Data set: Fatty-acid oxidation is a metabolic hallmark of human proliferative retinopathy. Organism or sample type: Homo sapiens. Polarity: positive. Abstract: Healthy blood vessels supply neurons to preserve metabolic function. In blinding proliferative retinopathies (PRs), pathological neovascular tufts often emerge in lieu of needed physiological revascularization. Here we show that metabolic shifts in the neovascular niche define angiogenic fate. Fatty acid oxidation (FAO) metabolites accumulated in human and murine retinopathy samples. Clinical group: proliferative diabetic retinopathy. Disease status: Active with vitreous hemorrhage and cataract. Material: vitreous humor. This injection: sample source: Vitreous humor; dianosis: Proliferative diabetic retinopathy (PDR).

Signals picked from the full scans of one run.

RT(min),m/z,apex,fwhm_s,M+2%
2.20,307.096,1.6e5,10,-
2.25,394.098,1.4e5,6,-
2.28,369.352,1.1e6,14,-
2.32,285.087,1.4e5,6,-
2.33,264.144,2.4e5,9,-
2.34,247.118,1.1e5,9,-
2.35,124.087,1.7e6,3,-
2.36,366.067,2.7e5,2,-
2.36,398.093,2.3e5,2,-
2.37,146.060,1.3e5,7,-
2.37,453.167,1.2e5,16,-
2.38,170.060,1.5e5,7,-
2.39,359.185,3.3e5,8,-
2.39,170.096,1.4e5,131,-
2.40,74.060,6.6e5,11,-
2.40,110.020,1.6e5,3,-
2.40,76.039,1.4e5,4,-
2.40,379.192,1.4e5,7,-
2.41,110.071,3.1e5,6,-
2.41,99.055,2.1e5,3,-
2.42,338.342,9.7e5,5,-
2.42,158.154,8.6e5,6,-
2.42,120.044,2.9e5,5,-
2.42,113.071,2.0e5,3,-
2.42,111.020,1.9e5,8,-
2.42,195.076,1.7e5,5,-
2.42,125.084,1.6e5,2,-
2.42,214.084,1.6e5,12,-
2.42,214.094,1.5e5,16,-
2.42,140.082,1.4e5,6,-
2.42,122.071,1.3e5,5,-
2.43,85.076,9.5e5,4,-
2.43,81.045,5.6e5,4,-
2.43,85.040,1.7e5,3,-
2.44,298.274,1.6e6,3,-
2.44,95.085,1.0e6,2,-
2.44,583.255,8.3e5,3,-
2.44,258.206,6.9e5,6,-
2.44,315.134,5.7e5,3,-
2.44,200.201,2.7e5,2,-
